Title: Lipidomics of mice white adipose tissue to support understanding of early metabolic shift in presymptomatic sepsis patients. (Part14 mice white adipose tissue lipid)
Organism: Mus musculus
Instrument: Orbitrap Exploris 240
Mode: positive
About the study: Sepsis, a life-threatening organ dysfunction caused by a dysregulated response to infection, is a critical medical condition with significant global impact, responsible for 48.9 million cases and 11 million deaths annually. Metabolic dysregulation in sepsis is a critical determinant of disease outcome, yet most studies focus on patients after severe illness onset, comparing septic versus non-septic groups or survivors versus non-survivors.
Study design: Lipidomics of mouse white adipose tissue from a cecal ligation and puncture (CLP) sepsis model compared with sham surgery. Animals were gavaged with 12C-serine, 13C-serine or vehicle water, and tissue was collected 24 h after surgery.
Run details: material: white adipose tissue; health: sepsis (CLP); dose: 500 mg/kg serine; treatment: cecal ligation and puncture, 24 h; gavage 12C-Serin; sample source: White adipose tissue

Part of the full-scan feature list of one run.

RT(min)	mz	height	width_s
16.24	952.833	1.1e6	5
16.24	966.848	1.1e6	5
16.24	1426.391	7.8e5	3
16.24	808.739	7.2e5	5
16.24	978.848	5.7e5	3
16.24	1424.391	4.5e5	3
16.24	865.804	2.9e5	3
16.24	927.745	2.9e5	3
16.24	787.677	2.2e5	5
16.24	459.361	2.1e5	5
16.24	943.717	2.1e5	3
16.25	929.757	1.6e6	4
16.25	945.731	1.1e6	3
16.25	295.956	3.7e5	13
16.26	1100.812	2.2e6	3
16.26	1100.312	1.0e6	3
16.26	226.952	3.2e5	11
16.26	813.694	3.2e5	3
16.27	877.804	3.7e5	6
16.27	721.580	3.5e5	10
16.27	936.289	2.6e5	3
16.29	839.710	1.3e6	5
16.29	891.821	8.3e5	5
16.29	855.684	6.1e5	5
16.29	288.922	4.7e5	12
16.30	917.836	2.3e6	5
16.30	881.700	1.7e6	4
16.31	891.741	2.6e6	5
16.31	943.852	1.9e6	5
16.31	907.716	1.5e6	5
16.33	950.817	4.8e5	7
16.33	705.583	3.0e5	9
16.34	912.801	1.0e6	5
16.34	917.758	4.5e5	4
16.34	969.866	3.7e5	4
16.34	933.730	3.0e5	3
16.39	884.855	1.5e6	4
16.39	833.748	1.0e6	3
16.39	1137.322	8.0e5	3
16.39	870.834	7.2e5	4
16.39	899.876	4.7e5	3
16.39	801.693	4.5e5	5
16.39	902.743	2.3e5	3
16.39	388.254	2.3e5	11
16.40	827.710	2.4e6	4
16.40	856.819	9.3e5	3
16.40	855.813	9.1e5	4
16.40	913.894	5.8e5	3
16.41	864.802	2.1e6	4
16.41	843.683	9.0e5	4
16.41	973.798	5.6e5	3
16.41	445.120	2.5e5	11
16.42	796.739	2.3e6	5
16.42	852.794	1.2e6	5
16.43	628.194	5.4e5	3
16.43	680.480	5.3e5	21
16.43	227.449	5.0e5	5
16.44	738.550	7.8e5	37
16.44	848.516	6.9e5	5
16.44	432.281	4.6e5	7
16.44	575.504	4.5e5	4
16.44	938.704	4.3e5	7
16.45	984.894	1.6e6	5
16.45	915.815	1.0e6	6
16.45	941.829	9.0e5	5
16.45	601.519	8.2e5	3
16.45	947.728	7.9e5	4
16.45	914.818	7.2e5	5
16.45	973.744	7.1e5	4
16.45	964.717	6.6e5	7
16.45	218.699	5.8e5	5
16.45	225.203	5.6e5	3
16.45	856.736	5.5e5	7
16.45	798.594	5.0e5	5
16.45	225.454	4.0e5	3
16.45	218.950	3.8e5	4
16.45	468.390	3.8e5	15
16.45	759.563	3.5e5	9
16.45	614.484	3.5e5	8
16.45	227.453	3.2e5	7
16.45	218.694	3.1e5	4
16.45	512.416	3.0e5	66
16.46	203.086	1.7e6	5
16.46	970.877	1.4e6	5
16.46	898.722	6.3e5	6
16.46	722.528	5.0e5	17
16.46	660.490	4.0e5	5
16.46	225.197	3.5e5	4
16.47	484.384	3.4e5	5
16.49	982.880	2.1e6	4
16.49	968.865	1.2e6	3
16.49	1178.326	8.2e5	2
16.49	1174.331	7.3e5	2
16.49	954.848	6.4e5	4
16.50	873.773	2.2e5	3
16.51	931.774	1.2e6	4
16.51	947.745	7.4e5	4
16.51	528.411	2.2e5	27
16.51	949.750	2.1e5	3
16.52	1010.808	4.6e5	3
16.52	705.583	2.8e5	77
16.55	866.817	4.4e5	7
16.55	893.836	3.3e5	5
16.55	857.699	2.3e5	5
16.56	862.786	2.0e6	5
16.56	836.770	8.7e5	5
16.56	810.755	7.3e5	8
16.56	883.715	5.2e5	5
16.56	841.726	4.3e5	5
16.56	815.710	3.5e5	7
16.56	920.857	2.5e5	5
16.57	867.742	9.7e5	5
16.59	888.802	2.1e6	6
16.59	893.757	1.1e6	5
16.59	909.731	6.1e5	6
16.59	1211.340	3.3e5	3
16.60	914.817	7.6e5	5
16.60	970.880	4.0e5	5
16.60	919.773	3.7e5	5
16.60	935.746	2.4e5	5
16.63	1047.818	2.5e5	4
16.69	1248.349	2.6e5	3
16.70	871.715	1.9e6	5
16.70	829.725	8.3e5	5
16.70	917.828	4.2e5	5
16.70	992.745	2.3e5	7
16.70	463.131	2.2e5	9
16.70	789.575	2.2e5	5
16.70	724.535	2.1e5	6
16.71	880.832	1.9e6	5
16.71	866.819	5.3e5	5
16.71	708.513	2.5e5	9
16.71	496.421	2.4e5	104
16.71	872.769	2.3e5	4
16.71	966.733	2.3e5	5
16.71	660.489	2.2e5	5
16.72	891.814	2.9e5	5
16.72	898.784	2.8e5	4
16.72	845.700	2.7e5	6
16.72	975.761	2.2e5	5
16.73	984.895	1.5e6	4
16.73	202.078	1.2e6	6
16.73	933.790	1.1e6	4
16.73	949.759	6.2e5	4
16.73	970.880	6.0e5	5
16.73	957.867	4.4e5	3
16.73	830.729	4.4e5	5
16.73	1085.826	3.5e5	3
16.73	723.535	2.6e5	63
16.73	702.215	2.4e5	71
16.73	777.235	2.3e5	7
16.73	203.086	2.2e5	5
16.74	943.843	3.1e5	7
16.74	710.395	2.4e5	11
16.85	946.880	3.8e5	5
16.85	1322.869	2.5e5	3
16.85	843.742	2.3e5	7
16.87	838.786	5.5e5	7
16.87	890.817	4.8e5	5
16.87	916.831	3.4e5	5
16.87	864.801	3.1e5	5
16.87	895.853	3.0e5	5
16.87	757.692	2.8e5	14
16.87	972.895	2.5e5	4
16.89	1332.316	1.2e6	3
16.89	1354.251	6.8e5	5
16.89	1316.295	5.1e5	3
16.89	1026.995	4.3e5	4
16.89	700.628	3.6e5	9
16.90	680.634	8.6e5	5
16.90	1337.259	4.0e5	5
16.90	696.607	3.2e5	6
16.90	774.691	2.8e5	37
16.90	674.672	2.1e5	3
16.96	986.911	2.6e5	5
16.98	904.833	1.2e6	4
16.98	878.817	8.9e5	5
16.98	960.895	7.7e5	5
16.98	909.788	6.1e5	4
16.98	934.879	5.5e5	5
16.98	930.848	4.8e5	6
16.98	883.773	4.6e5	5
16.98	925.762	3.2e5	4
16.98	946.881	2.3e5	5
16.98	920.864	2.3e5	4
16.98	935.805	2.3e5	5
16.99	852.802	8.8e5	4
16.99	908.864	6.6e5	5
16.99	857.757	5.2e5	4
16.99	873.730	2.4e5	4
16.99	899.743	2.4e5	4
17.24	880.833	6.1e5	5
17.24	936.895	3.9e5	4
17.24	885.789	3.1e5	4
17.48	908.864	3.5e5	5
17.48	964.927	2.5e5	5
18.50	473.377	2.4e5	149
19.49	371.240	3.8e5	255
20.01	228.105	7.8e5	191
20.52	721.579	4.0e5	271
20.80	216.923	2.9e5	182
21.00	360.363	1.8e6	142
21.00	304.300	4.1e5	8
21.00	217.105	3.3e5	77
21.00	872.769	3.1e5	5
21.00	874.785	3.1e5	4
21.00	898.786	3.0e5	7
21.00	636.556	2.5e5	3
21.01	295.957	7.0e5	40
21.02	900.801	2.8e5	7
21.02	408.919	2.7e5	7
21.02	279.179	2.2e5	6
21.03	226.951	1.4e6	7
21.03	430.914	6.6e5	6
21.03	497.480	6.4e5	3
21.03	272.944	4.9e5	7
21.03	331.989	4.6e5	3
21.03	395.411	4.3e5	3
21.03	362.926	4.1e5	6
21.03	498.901	3.8e5	6
21.03	566.889	3.2e5	6
21.03	242.925	2.4e5	6
21.03	634.876	2.4e5	5
21.03	993.952	2.4e5	3
21.04	424.897	2.8e5	7
21.04	492.884	2.1e5	7
21.04	560.871	2.1e5	5
21.05	288.922	8.2e5	12
21.08	902.816	2.8e5	3
21.08	876.799	2.5e5	7
21.08	488.301	2.3e5	3
21.37	388.394	1.4e6	3
21.37	786.601	1.3e6	3
21.37	360.363	6.7e5	3
21.37	488.301	5.4e5	3
21.37	415.212	5.2e5	3
21.37	788.614	3.5e5	3
21.37	732.552	2.6e5	4
21.37	736.543	2.4e5	3
21.37	804.490	2.3e5	3
21.37	379.014	2.1e5	3
